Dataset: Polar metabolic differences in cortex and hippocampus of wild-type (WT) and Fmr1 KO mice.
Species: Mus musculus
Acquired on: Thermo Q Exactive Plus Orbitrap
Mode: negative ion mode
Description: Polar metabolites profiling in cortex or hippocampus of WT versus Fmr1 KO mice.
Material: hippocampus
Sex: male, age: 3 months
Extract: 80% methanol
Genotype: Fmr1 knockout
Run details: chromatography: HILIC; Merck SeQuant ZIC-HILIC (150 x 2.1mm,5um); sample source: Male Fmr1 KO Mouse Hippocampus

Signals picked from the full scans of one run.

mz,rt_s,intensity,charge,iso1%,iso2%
455.098,397,6.6e4,-,-,-
308.099,397,3.5e4,-,-,-
108.019,399,1.4e5,-,-,-
198.954,399,7.3e4,-,-,-
325.042,399,4.2e4,-,-,-
213.000,399,4.0e4,-,-,-
174.059,399,2.9e4,-,-,-
117.018,400,1.3e5,-,-,-
152.022,400,9.5e4,-,-,-
156.943,400,3.8e4,-,-,-
88.039,401,2.6e5,-,-,-
152.995,401,2.5e5,-,-,-
142.997,401,2.3e5,-,-,-
77.968,401,7.0e4,-,-,-
116.927,401,5.6e4,-,-,-
78.965,401,5.2e4,-,-,-
133.991,401,4.2e4,-,-,-
175.062,401,3.8e4,-,-,-
149.060,401,3.5e4,-,-,-
103.998,401,3.0e4,-,-,-
143.107,403,2.6e5,-,-,-
147.029,403,1.9e5,-,-,-
130.022,403,7.2e4,-,-,-
254.698,403,5.5e4,-,-,-
123.901,403,4.6e4,-,-,-
162.959,403,3.6e4,-,-,-
344.059,403,3.4e4,-,-,-
117.055,403,3.1e4,-,-,-
145.051,404,1.6e5,-,-,-
101.023,404,1.3e5,-,-,-
131.035,404,9.8e4,-,-,-
372.971,404,4.6e4,-,-,-
124.050,404,4.2e4,-,-,-
121.028,406,3.0e5,-,-,-
192.087,406,1.3e5,-,-,-
304.067,406,1.3e5,1,14,-
165.076,406,1.3e5,-,-,-
143.070,406,7.5e4,-,-,-
206.046,406,3.2e4,-,-,-
170.081,407,3.9e4,-,-,-
139.006,407,3.2e4,-,-,-
99.007,409,1.6e5,-,-,-
236.005,409,5.7e4,-,-,-
347.026,409,4.2e4,-,-,-
150.041,410,6.6e4,-,-,-
89.027,410,4.4e4,-,-,-
565.176,410,3.9e4,1,28,-
251.101,410,3.7e4,-,-,-
173.117,410,3.4e4,-,-,-
135.044,410,3.1e4,-,-,-
189.076,412,8.5e4,-,-,-
148.051,412,8.4e4,-,-,-
173.957,412,8.1e4,-,-,-
294.993,412,7.5e4,-,-,-
152.001,412,6.1e4,-,-,-
429.151,412,5.0e4,-,-,-
283.081,412,3.7e4,-,-,-
215.092,412,3.3e4,-,-,-
406.902,412,3.0e4,-,-,-
85.028,413,2.0e5,-,-,-
131.035,413,8.6e4,-,-,-
187.108,413,6.3e4,-,-,-
258.921,413,6.2e4,-,-,-
485.141,413,5.1e4,1,23,-
219.098,413,3.8e4,-,-,-
168.077,414,9.0e4,-,-,-
127.075,414,5.1e4,-,-,-
153.091,414,4.6e4,-,-,-
155.946,414,4.5e4,-,-,-
121.028,416,2.9e5,-,-,-
111.008,416,1.8e5,-,-,-
124.006,416,6.4e4,-,-,-
278.088,416,3.4e4,-,-,-
433.194,416,3.3e4,-,-,-
99.007,417,2.0e5,-,-,-
232.924,417,1.4e5,-,-,-
138.022,417,4.8e4,-,-,-
404.057,417,4.7e4,-,-,-
336.899,417,4.2e4,-,-,-
208.934,417,2.9e4,-,-,-
242.041,419,9.9e4,1,14,-
163.039,419,9.5e4,-,-,-
354.083,419,8.9e4,1,26,-
145.061,419,5.4e4,-,-,-
372.094,419,4.3e4,-,-,-
259.130,419,4.3e4,-,-,-
308.013,419,3.7e4,-,-,-
391.155,419,1.0e5,-,-,-
105.018,420,2.0e5,-,-,-
149.044,420,1.6e5,-,-,-
399.097,420,1.3e5,1,21,7
225.055,420,1.1e5,1,13,-
218.022,420,9.6e4,-,-,-
405.105,420,7.2e4,-,-,-
174.954,420,5.9e4,-,-,-
119.049,420,5.6e4,-,-,-
119.034,420,4.9e4,-,-,-
300.039,420,4.3e4,-,-,-
258.015,420,3.7e4,-,-,-
220.046,420,3.6e4,-,-,-
